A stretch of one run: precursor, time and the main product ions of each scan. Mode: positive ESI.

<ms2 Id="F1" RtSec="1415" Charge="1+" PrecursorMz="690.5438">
<mz>86.062 184.008 185.076 186.152 567.581</mz>
<ab>4 100 24 10 2</ab>
</ms2>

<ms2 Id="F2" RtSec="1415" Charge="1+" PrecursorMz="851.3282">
<mz>86.117 184.066 185.065 278.045 283.297 284.828 310.331 312.327 324.153 355.113 356.278 489.765 490.204 502.252 668.640 698.880 756.155 766.641</mz>
<ab>15 84 19 15 14 19 36 100 21 28 22 15 11 18 96 26 45 13</ab>
</ms2>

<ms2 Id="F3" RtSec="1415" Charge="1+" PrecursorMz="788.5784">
<mz>81.071 86.032 95.098 97.106 98.091 109.055 110.050 124.117 184.120 184.987 267.243 268.265 292.352 310.290 311.361 489.949 491.002 648.598</mz>
<ab>10 6 13 8 5 12 6 5 100 21 9 6 24 15 21 11 11 14</ab>
</ms2>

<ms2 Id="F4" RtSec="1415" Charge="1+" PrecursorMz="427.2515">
<mz>57.031 71.037 81.080 97.095 101.101 111.081 121.086 139.138 149.080 157.116 167.079 185.099 203.138 228.995</mz>
<ab>9 14 4 3 2 5 12 30 3 3 2 31 100 3</ab>
</ms2>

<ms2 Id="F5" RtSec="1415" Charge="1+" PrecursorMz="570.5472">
<mz>68.957 71.077 81.053 83.105 85.085 97.081 109.150 111.053 121.091 123.044 323.105 368.390 369.324 401.298 405.171 457.260 487.234 513.417</mz>
<ab>3 3 3 3 3 3 3 2 3 3 3 4 8 4 4 53 4 100</ab>
</ms2>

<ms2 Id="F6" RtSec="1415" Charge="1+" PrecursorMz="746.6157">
<mz>86.040 95.028 146.922 184.121 185.126 186.203 286.316 287.106 385.299 523.480 541.617 563.538 600.457 621.564 622.571 687.580 688.113</mz>
<ab>12 2 25 62 14 4 2 2 5 3 2 100 11 4 49 64 3</ab>
</ms2>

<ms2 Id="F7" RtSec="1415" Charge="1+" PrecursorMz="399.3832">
<mz>54.901 57.013 83.113 85.074 95.036 101.073 109.051 110.981 129.090 143.056 146.969 199.118 213.077 299.186 342.988 357.884 371.895 381.240</mz>
<ab>24 45 29 26 8 100 7 37 32 14 10 40 8 14 9 15 30 9</ab>
</ms2>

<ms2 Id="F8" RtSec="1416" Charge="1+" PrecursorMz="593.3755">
<mz>119.069 135.056 318.938 347.199 375.153 431.239 475.255 481.209 533.046 537.298 557.596 575.689</mz>
<ab>66 2 4 2 20 24 3 23 2 100 3 2</ab>
</ms2>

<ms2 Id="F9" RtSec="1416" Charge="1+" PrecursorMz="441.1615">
<mz>56.937 81.019 83.110 97.059 99.083 109.052 111.134 153.128 158.959 170.988 180.956 265.116 315.233 341.277 352.087 356.833 381.297 385.246</mz>
<ab>6 6 5 9 100 5 8 9 26 6 7 6 13 5 29 13 23 5</ab>
</ms2>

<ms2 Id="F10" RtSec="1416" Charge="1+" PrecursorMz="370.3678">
<mz>57.050 71.042 72.982 85.032 91.070 97.058 148.982 149.965 166.963 167.971 281.054 282.012 299.071 300.102 308.213 314.315 328.023 356.674</mz>
<ab>21 8 8 9 7 9 82 51 68 49 10 22 37 92 18 100 18 34</ab>
</ms2>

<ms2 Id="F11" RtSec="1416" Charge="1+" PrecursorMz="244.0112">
<mz>54.896 57.026 68.944 72.995 83.081 95.073 111.089 112.032 121.161 122.984 129.980 141.070 141.845 144.020 159.928 187.976 216.008 225.842</mz>
<ab>81 11 6 25 100 7 5 8 5 7 5 6 5 5 41 19 16 8</ab>
</ms2>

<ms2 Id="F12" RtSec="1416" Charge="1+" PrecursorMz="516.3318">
<mz>57.085 73.936 85.089 88.116 102.120 109.119 119.075 127.086 326.990 327.350 355.202 403.220 404.239 443.345 457.397 460.198 481.381 499.431</mz>
<ab>6 5 9 4 100 4 23 8 5 17 33 9 10 5 5 9 8 5</ab>
</ms2>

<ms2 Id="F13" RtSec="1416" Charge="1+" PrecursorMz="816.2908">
<mz>86.111 95.108 147.031 184.050 185.083 252.234 310.258 312.067 611.579 633.542 757.559</mz>
<ab>11 3 12 100 2 5 5 3 7 76 24</ab>
</ms2>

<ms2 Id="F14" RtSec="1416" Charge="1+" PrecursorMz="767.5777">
<mz>85.998 104.130 124.943 146.922 184.049 185.112 186.115 562.433 583.500 584.546 643.832 708.432</mz>
<ab>5 4 3 9 100 16 3 4 2 21 3 11</ab>
</ms2>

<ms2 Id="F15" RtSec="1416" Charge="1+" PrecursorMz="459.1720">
<mz>56.898 72.976 148.906 149.965 158.989 167.086 221.005 222.123 225.009 226.084 239.197 240.045 296.110 299.097 299.953 300.295 383.379 404.249</mz>
<ab>10 12 25 16 93 21 14 20 22 23 23 23 15 25 23 12 100 27</ab>
</ms2>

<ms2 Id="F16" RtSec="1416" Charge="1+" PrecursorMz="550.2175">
<mz>221.064 222.084 222.997 225.030 225.966 238.983 240.089 240.970 297.020 301.036 313.156 356.901 371.053 372.003 384.718 426.777 468.852 510.910</mz>
<ab>13 14 9 9 6 12 13 13 8 7 14 14 7 7 100 56 32 17</ab>
</ms2>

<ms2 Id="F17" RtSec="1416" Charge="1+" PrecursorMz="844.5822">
<mz>71.038 86.098 147.074 163.004 184.031 264.302 327.373 516.247 584.632 661.578 785.521 786.623</mz>
<ab>3 12 2 3 30 6 3 2 3 100 36 2</ab>
</ms2>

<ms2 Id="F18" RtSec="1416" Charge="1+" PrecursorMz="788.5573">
<mz>69.065 81.064 83.074 86.046 95.095 97.113 109.122 111.093 123.137 124.119 152.064 166.115 183.996 266.313 267.285 292.311 310.356 490.039</mz>
<ab>7 16 12 7 23 15 19 6 8 7 8 8 100 16 20 96 55 28</ab>
</ms2>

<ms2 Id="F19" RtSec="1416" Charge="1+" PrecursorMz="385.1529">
<mz>73.026 91.083 149.049 151.016 166.874 221.074 223.058 224.912 226.020 227.016 229.074 239.053 240.857 241.199 297.171 301.089 331.235 369.406</mz>
<ab>22 18 24 15 21 25 30 59 29 100 19 34 28 26 14 28 24 15</ab>
</ms2>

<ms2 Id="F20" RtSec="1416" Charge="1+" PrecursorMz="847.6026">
<mz>86.074 94.964 104.135 146.897 184.010 185.067 300.287 306.097 570.524 571.603 572.579 589.519 666.624 790.621</mz>
<ab>7 2 3 3 27 5 2 5 6 8 27 13 100 15</ab>
</ms2>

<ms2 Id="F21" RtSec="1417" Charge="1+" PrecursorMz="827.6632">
<mz>86.069 146.953 184.031 185.000 623.530 645.598 769.459</mz>
<ab>11 17 39 6 9 100 28</ab>
</ms2>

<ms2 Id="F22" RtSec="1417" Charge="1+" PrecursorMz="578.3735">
<mz>80.981 95.109 102.048 121.059 123.147 184.107 202.078 216.204 284.163 285.111 337.236 412.379 426.220 485.199 506.928 543.532 561.494 578.377</mz>
<ab>15 12 14 11 39 37 17 18 12 22 49 16 11 10 20 14 12 100</ab>
</ms2>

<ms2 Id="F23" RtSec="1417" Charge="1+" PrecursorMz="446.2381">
<mz>71.101 72.996 91.079 92.044 99.061 139.075 149.002 150.030 167.028 203.052 204.160 205.119 225.089 269.263 325.999 359.040 359.944 428.337</mz>
<ab>6 7 25 5 100 6 10 6 9 15 15 7 5 7 4 17 50 13</ab>
</ms2>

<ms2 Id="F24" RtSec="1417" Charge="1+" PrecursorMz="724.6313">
<mz>86.084 146.957 184.082 185.137 185.992 500.458 518.267 540.532 664.482</mz>
<ab>11 6 55 3 3 3 3 100 75</ab>
</ms2>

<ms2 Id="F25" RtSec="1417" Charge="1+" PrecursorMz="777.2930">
<mz>184.048 357.751 385.736 427.990 442.717 469.914 484.780 510.862 511.851 515.833 542.750 543.838 554.039 579.912 592.944 606.969 716.874 717.199</mz>
<ab>100 24 34 23 18 43 29 20 56 49 15 34 17 54 20 31 44 20</ab>
</ms2>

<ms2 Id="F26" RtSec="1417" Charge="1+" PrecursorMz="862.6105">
<mz>86.044 100.091 147.025 155.913 170.180 183.987 200.192 264.213 266.288 520.647 590.057 601.657 602.564 621.571 679.506 745.457 804.455 804.835</mz>
<ab>4 7 7 7 19 4 100 4 4 8 9 10 41 16 6 10 17 8</ab>
</ms2>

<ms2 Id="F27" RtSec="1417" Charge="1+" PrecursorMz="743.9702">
<mz>184.060 384.689 400.671 412.776 427.736 429.373 454.714 468.940 469.808 490.346 496.775 511.267 511.879 525.999 538.805 578.897 620.743 621.131</mz>
<ab>24 21 8 37 39 8 48 12 22 10 47 11 94 25 100 22 53 39</ab>
</ms2>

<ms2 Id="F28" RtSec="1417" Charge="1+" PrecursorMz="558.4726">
<mz>81.048 95.077 98.982 127.155 128.170 150.993 155.110 243.062 284.935 369.301 370.369 397.359 398.330 435.308 446.241 447.251 503.396 541.496</mz>
<ab>11 4 3 19 4 3 7 3 2 25 44 41 100 2 2 2 5 7</ab>
</ms2>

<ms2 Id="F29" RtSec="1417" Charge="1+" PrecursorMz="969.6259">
<mz>173.058 182.177 185.066 285.086 337.976 343.300 344.239 363.213 568.504 568.887 573.364 587.523 641.666 645.675 725.798 751.339 804.556 820.159</mz>
<ab>9 5 5 6 7 6 8 6 100 31 6 7 6 10 6 6 12 6</ab>
</ms2>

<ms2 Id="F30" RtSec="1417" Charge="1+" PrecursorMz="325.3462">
<mz>55.035 56.955 69.034 71.026 83.007 85.028 95.121 97.026 109.145 111.123 122.977 125.126 199.157 206.947 213.245 265.190 269.151 307.219</mz>
<ab>34 100 88 50 55 39 19 49 26 35 20 20 16 13 13 24 23 42</ab>
</ms2>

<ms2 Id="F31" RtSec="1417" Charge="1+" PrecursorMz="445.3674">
<mz>56.971 73.015 81.096 91.051 121.059 123.066 139.091 140.067 149.016 166.998 185.134 186.115 203.100 204.135 225.078 325.058 341.083 359.034</mz>
<ab>13 25 9 22 8 6 23 7 24 18 27 14 83 45 10 9 21 100</ab>
</ms2>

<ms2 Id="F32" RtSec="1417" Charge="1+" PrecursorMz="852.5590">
<mz>81.016 86.022 95.040 109.071 135.079 146.912 184.073 185.019 264.933 282.997 369.427 570.625 575.612 585.890 592.656 610.464 669.481 793.577</mz>
<ab>5 7 3 2 3 3 34 6 5 100 2 35 37 2 7 4 18 7</ab>
</ms2>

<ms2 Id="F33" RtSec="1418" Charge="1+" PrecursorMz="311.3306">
<mz>54.996 57.039 68.992 71.048 73.030 83.053 85.060 91.052 95.076 97.043 111.107 123.090 149.034 221.069 225.138 226.917 239.058 293.185</mz>
<ab>8 22 17 9 19 19 7 15 5 11 10 5 4 76 41 4 100 4</ab>
</ms2>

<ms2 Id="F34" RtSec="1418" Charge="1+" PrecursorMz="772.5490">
<mz>83.061 86.083 97.088 146.958 149.004 184.045 221.067 225.142 239.037 268.259 295.138 355.130 377.242 490.106 533.985 589.564 713.564 772.541</mz>
<ab>17 16 13 16 9 100 11 9 25 33 11 14 29 72 28 64 78 67</ab>
</ms2>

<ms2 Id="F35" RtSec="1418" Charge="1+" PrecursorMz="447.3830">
<mz>69.068 73.007 85.116 91.022 97.058 98.970 135.100 148.954 151.036 163.070 165.100 167.059 222.955 327.111 342.900 358.893 360.956 429.429</mz>
<ab>7 13 31 16 5 19 7 100 7 6 34 18 5 7 6 9 53 25</ab>
</ms2>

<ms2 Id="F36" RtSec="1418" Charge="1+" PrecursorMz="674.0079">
<mz>82.942 140.043 353.960 369.881 381.954 396.741 407.952 423.873 438.895 465.982 490.324 507.919 517.420 522.845 523.167 549.489 550.005 654.073</mz>
<ab>13 19 25 14 35 12 27 38 26 20 16 77 13 36 20 16 100 19</ab>
</ms2>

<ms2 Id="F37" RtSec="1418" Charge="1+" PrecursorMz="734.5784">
<mz>121.158 184.079 185.050 263.186 272.295 280.304 282.319 283.245 466.668 482.654 514.623 553.330 554.438 555.445 556.573 574.492 612.584 677.360</mz>
<ab>3 100 3 4 2 4 7 7 4 3 3 4 5 9 25 6 3 8</ab>
</ms2>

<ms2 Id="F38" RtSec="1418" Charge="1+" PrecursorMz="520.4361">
<mz>73.985 86.112 104.109 159.068 184.088 258.161 264.326 429.315 464.441 502.394</mz>
<ab>3 5 57 4 100 4 6 5 3 14</ab>
</ms2>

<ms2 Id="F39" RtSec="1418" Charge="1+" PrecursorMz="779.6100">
<mz>146.931 147.954 184.147 573.545 574.513 595.506 596.517 719.560 720.495</mz>
<ab>40 2 41 3 26 13 100 4 49</ab>
</ms2>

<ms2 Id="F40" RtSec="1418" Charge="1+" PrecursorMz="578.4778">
<mz>94.974 109.115 121.086 123.156 183.202 184.060 202.196 216.126 284.081 285.093 334.894 335.368 337.244 412.864 466.264 522.269 543.513 561.431</mz>
<ab>47 31 35 44 26 100 49 32 29 84 26 34 96 41 52 26 50 66</ab>
</ms2>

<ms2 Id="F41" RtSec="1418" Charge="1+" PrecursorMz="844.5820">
<mz>86.041 124.918 147.037 184.135 225.158 305.810 306.214 569.563 595.562 595.932 601.735 641.120 662.621 663.609 719.525 778.493 787.322 787.702</mz>
<ab>16 6 13 100 12 16 16 87 26 6 7 7 15 76 12 25 12 9</ab>
</ms2>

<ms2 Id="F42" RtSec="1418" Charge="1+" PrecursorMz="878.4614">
<mz>86.110 90.951 92.988 94.968 147.013 184.063 264.149 290.156 305.976 339.186 421.020 518.534 536.658 601.587 695.310 695.653 776.425 819.525</mz>
<ab>6 3 4 4 2 7 9 3 61 3 3 13 3 100 4 5 4 3</ab>
</ms2>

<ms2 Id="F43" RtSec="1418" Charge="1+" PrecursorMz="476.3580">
<mz>72.932 117.103 148.999 167.035 221.114 225.057 227.060 239.031 281.110 284.993 295.118 299.059 313.126 339.325 355.016 364.255 369.166 381.328</mz>
<ab>12 9 55 42 73 97 12 100 19 8 74 78 14 6 12 4 71 33</ab>
</ms2>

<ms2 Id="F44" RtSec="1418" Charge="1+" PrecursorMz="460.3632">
<mz>56.918 81.034 123.094 149.093 151.018 159.019 159.918 166.998 195.099 224.960 226.100 227.065 238.937 241.007 299.043 300.993 384.324 443.497</mz>
<ab>24 18 29 66 30 75 17 24 63 54 22 70 25 48 20 60 100 31</ab>
</ms2>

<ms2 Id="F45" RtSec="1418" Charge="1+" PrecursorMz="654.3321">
<mz>105.014 119.040 120.067 147.161 311.346 335.323 339.180 442.806 511.852 525.124 526.622 553.998 581.241 583.354 601.357 619.525 637.280 637.688</mz>
<ab>5 14 4 5 6 14 6 8 4 16 8 9 100 9 4 8 65 5</ab>
</ms2>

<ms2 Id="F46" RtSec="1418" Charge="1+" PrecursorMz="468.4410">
<mz>71.101 85.048 88.999 95.090 104.055 112.037 133.039 142.093 184.028 311.321 328.204 356.746 368.356 369.415 384.463 384.926 433.459 450.369</mz>
<ab>12 15 25 9 28 9 22 9 32 23 11 38 100 8 10 34 9 12</ab>
</ms2>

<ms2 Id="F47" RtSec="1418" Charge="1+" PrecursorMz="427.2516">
<mz>56.941 57.937 71.040 72.055 81.082 95.072 97.095 121.103 122.102 139.109 140.059 149.052 157.042 185.102 186.121 203.085 204.086 229.991</mz>
<ab>12 2 18 4 4 4 4 11 6 27 17 3 3 30 19 100 60 4</ab>
</ms2>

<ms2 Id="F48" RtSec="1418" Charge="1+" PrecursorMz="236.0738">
<mz>55.955 56.976 58.032 58.915 77.012 94.958 104.093 105.047 123.090 132.989 135.059 140.959 143.148 171.043 179.032 180.070 217.955 219.020</mz>
<ab>24 54 21 4 9 70 27 25 5 14 6 58 5 6 15 43 7 100</ab>
</ms2>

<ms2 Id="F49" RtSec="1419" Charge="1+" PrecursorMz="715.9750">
<mz>86.075 183.996 356.806 384.775 399.771 400.787 425.715 426.832 441.682 468.902 483.788 510.908 514.777 542.910 564.937 578.950 591.936 606.001</mz>
<ab>4 100 8 20 7 6 3 20 7 16 9 22 8 9 4 15 3 14</ab>
</ms2>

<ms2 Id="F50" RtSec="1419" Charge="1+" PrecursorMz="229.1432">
<mz>54.932 57.027 68.939 70.992 83.026 88.102 95.062 100.094 105.125 107.979 114.070 115.093 123.045 142.119 145.025 150.962 159.041 173.143</mz>
<ab>7 3 18 3 5 7 7 100 4 11 14 10 3 4 4 8 4 3</ab>
</ms2>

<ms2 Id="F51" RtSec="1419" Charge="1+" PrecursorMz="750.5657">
<mz>86.108 104.144 146.994 184.021 185.043 186.114 547.522 569.502 693.483</mz>
<ab>9 2 18 100 16 7 10 34 16</ab>
</ms2>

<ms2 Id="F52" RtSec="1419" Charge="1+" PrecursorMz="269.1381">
<mz>54.908 56.968 58.012 69.064 71.061 81.039 83.070 85.057 99.072 100.005 103.095 121.094 154.029 158.115 171.212 195.970 213.212 228.136</mz>
<ab>49 78 10 12 39 25 7 21 100 60 9 12 11 39 7 9 8 12</ab>
</ms2>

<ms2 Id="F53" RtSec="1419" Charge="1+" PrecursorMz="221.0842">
<mz>44.953 56.962 69.071 73.014 73.985 74.955 81.014 93.099 95.107 121.064 123.018 125.089 135.149 149.027 167.057 177.167 181.096 208.977</mz>
<ab>4 6 4 24 4 10 4 15 3 5 4 3 4 100 3 6 4 12</ab>
</ms2>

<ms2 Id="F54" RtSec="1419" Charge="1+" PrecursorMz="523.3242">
<mz>71.016 86.019 97.076 104.062 109.086 125.051 137.161 184.104 184.902 284.095 403.270 411.015 445.206 463.213 466.971 467.321 487.580 505.430</mz>
<ab>3 5 3 55 3 3 3 100 31 3 3 7 2 10 7 6 2 26</ab>
</ms2>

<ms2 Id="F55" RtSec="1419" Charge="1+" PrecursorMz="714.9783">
<mz>184.023 355.878 383.736 384.044 398.660 399.710 425.731 441.003 466.703 467.719 482.938 509.817 513.731 541.687 542.030 563.988 577.890 604.995</mz>
<ab>100 25 47 43 19 25 66 18 13 60 17 82 22 19 26 18 53 34</ab>
</ms2>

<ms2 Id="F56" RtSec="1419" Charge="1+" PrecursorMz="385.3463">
<mz>73.045 91.085 97.093 99.094 102.100 109.041 111.026 149.002 166.948 221.144 224.968 226.990 239.082 281.003 282.983 295.121 298.985 313.121</mz>
<ab>16 13 5 10 3 6 3 19 16 45 100 15 50 4 3 12 24 4</ab>
</ms2>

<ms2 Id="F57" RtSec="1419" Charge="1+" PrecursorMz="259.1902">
<mz>55.014 68.962 94.887 101.084 105.072 111.081 122.889 128.982 147.008 148.966 159.080 161.104 163.160 175.065 177.196 185.143 217.048 240.974</mz>
<ab>62 49 63 74 53 93 100 94 47 48 35 56 58 45 38 50 76 78</ab>
</ms2>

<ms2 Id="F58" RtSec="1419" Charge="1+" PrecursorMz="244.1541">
<mz>54.913 56.966 69.073 72.973 83.016 84.977 102.997 111.954 123.035 129.881 132.007 141.923 158.046 159.957 174.076 188.074 215.903 226.063</mz>
<ab>83 5 4 19 100 11 4 11 4 4 5 4 8 27 5 11 11 10</ab>
</ms2>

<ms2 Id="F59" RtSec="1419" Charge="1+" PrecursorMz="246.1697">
<mz>54.912 68.970 70.104 73.007 80.987 83.033 97.111 99.035 109.138 110.975 112.035 115.138 134.109 161.965 185.979 189.128 217.909 228.162</mz>
<ab>11 72 12 20 12 17 9 14 10 35 11 100 15 29 9 10 22 10</ab>
</ms2>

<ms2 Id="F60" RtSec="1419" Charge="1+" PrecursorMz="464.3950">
<mz>73.103 74.028 91.060 149.015 150.942 167.104 171.091 199.030 211.102 222.916 227.058 343.043 358.891 360.029 360.950 429.263 431.019 435.141</mz>
<ab>11 11 12 18 8 6 7 12 6 6 5 16 20 13 100 7 42 12</ab>
</ms2>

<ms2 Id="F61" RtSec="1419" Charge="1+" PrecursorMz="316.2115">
<mz>54.955 57.004 81.036 85.092 102.066 121.061 122.074 123.121 139.145 140.135 148.960 150.063 159.093 176.034 204.081 216.052 227.060 260.060</mz>
<ab>23 59 14 30 37 28 22 24 38 31 16 16 21 32 26 100 15 16</ab>
</ms2>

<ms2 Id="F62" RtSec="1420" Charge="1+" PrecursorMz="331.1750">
<mz>57.034 70.956 81.074 83.104 91.032 95.064 98.990 107.939 109.124 149.072 164.989 176.886 177.191 191.114 228.866 271.047 275.121 313.264</mz>
<ab>31 19 13 12 17 15 100 14 11 12 13 9 11 9 12 19 23 17</ab>
</ms2>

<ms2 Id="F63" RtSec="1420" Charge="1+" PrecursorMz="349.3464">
<mz>57.007 69.032 71.055 81.089 83.030 85.095 95.102 106.955 109.112 111.118 123.054 135.027 141.183 147.011 149.083 223.243 228.948 331.254</mz>
<ab>100 38 56 57 54 28 66 27 26 39 36 26 21 93 69 52 48 32</ab>
</ms2>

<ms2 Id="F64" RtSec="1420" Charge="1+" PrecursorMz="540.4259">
<mz>80.880 85.026 89.107 102.130 123.142 133.112 241.120 283.218 300.292 301.174 327.190 340.324 366.289 484.144 505.568</mz>
<ab>2 3 5 4 16 3 2 11 3 3 3 100 4 3 2</ab>
</ms2>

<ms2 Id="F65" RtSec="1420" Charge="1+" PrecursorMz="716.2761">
<mz>86.083 184.052 185.032</mz>
<ab>3 100 14</ab>
</ms2>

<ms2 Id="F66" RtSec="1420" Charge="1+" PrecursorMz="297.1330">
<mz>54.942 57.013 68.953 71.041 73.033 80.950 82.979 85.026 91.061 97.049 121.105 132.992 225.092 226.050 227.045 229.028 279.190 283.052</mz>
<ab>15 39 13 9 22 12 10 9 22 10 13 13 34 14 100 16 10 19</ab>
</ms2>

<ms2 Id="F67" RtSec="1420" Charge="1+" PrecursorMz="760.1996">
<mz>81.081 94.976 184.102 185.041 186.071 187.113 299.046 355.003 570.549 571.575 572.199</mz>
<ab>2 2 39 10 10 3 2 3 11 100 4</ab>
</ms2>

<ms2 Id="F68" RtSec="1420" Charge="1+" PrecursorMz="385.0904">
<mz>73.020 91.010 97.064 99.058 102.138 109.142 149.054 167.107 220.995 225.140 227.050 239.004 281.000 295.091 299.022 313.115 356.818 367.318</mz>
<ab>18 13 2 7 3 2 18 16 41 100 16 51 4 15 25 4 40 3</ab>
</ms2>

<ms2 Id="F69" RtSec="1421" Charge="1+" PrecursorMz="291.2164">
<mz>56.960 59.004 81.086 94.988 105.104 107.037 109.080 121.001 123.069 137.069 177.184 179.110 197.031 203.192 231.050 235.168 255.279 273.131</mz>
<ab>41 22 25 30 30 19 31 100 48 23 20 29 28 21 30 32 24 26</ab>
</ms2>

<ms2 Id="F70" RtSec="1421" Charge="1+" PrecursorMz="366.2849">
<mz>57.015 58.931 68.947 80.999 82.993 95.120 97.031 99.079 101.070 107.130 111.048 123.134 149.015 312.691 324.233 331.227 348.092 349.410</mz>
<ab>100 33 36 49 52 40 72 25 79 25 49 27 27 29 38 32 25 45</ab>
</ms2>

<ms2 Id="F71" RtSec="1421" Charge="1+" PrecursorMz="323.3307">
<mz>54.920 57.064 67.012 68.989 71.083 81.034 83.100 85.022 95.082 97.129 109.134 111.111 123.112 135.058 137.070 213.082 227.059 305.280</mz>
<ab>38 100 31 64 63 49 57 72 89 65 75 20 65 20 31 22 19 35</ab>
</ms2>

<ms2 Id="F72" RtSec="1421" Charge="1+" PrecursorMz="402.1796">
<mz>73.041 98.962 100.088 148.993 167.050 171.089 221.124 222.157 225.042 226.020 227.946 239.107 240.050 290.971 295.104 296.135 300.033 347.067</mz>
<ab>18 40 16 31 21 22 34 46 87 100 16 49 68 16 28 69 46 28</ab>
</ms2>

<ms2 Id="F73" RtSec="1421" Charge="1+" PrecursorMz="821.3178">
<mz>70.022 70.945 81.063 84.051 85.110 86.021 86.988 95.082 97.102 112.046 130.056 184.066 185.117 265.177 521.968 546.052 590.136 638.577</mz>
<ab>3 4 4 7 4 100 6 4 4 6 11 40 6 3 5 8 6 5</ab>
</ms2>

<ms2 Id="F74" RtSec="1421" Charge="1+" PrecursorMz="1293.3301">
<mz>109.015 172.214 268.965 294.264 489.991 490.845 521.844 522.224 533.751 534.140 618.106 646.276 647.153 728.268 771.857 772.282 815.407 1275.901</mz>
<ab>10 8 8 77 100 8 11 18 13 55 11 11 9 14 9 87 8 8</ab>
</ms2>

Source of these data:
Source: Homo sapiens
MS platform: Orbitrap Eclipse
Preparation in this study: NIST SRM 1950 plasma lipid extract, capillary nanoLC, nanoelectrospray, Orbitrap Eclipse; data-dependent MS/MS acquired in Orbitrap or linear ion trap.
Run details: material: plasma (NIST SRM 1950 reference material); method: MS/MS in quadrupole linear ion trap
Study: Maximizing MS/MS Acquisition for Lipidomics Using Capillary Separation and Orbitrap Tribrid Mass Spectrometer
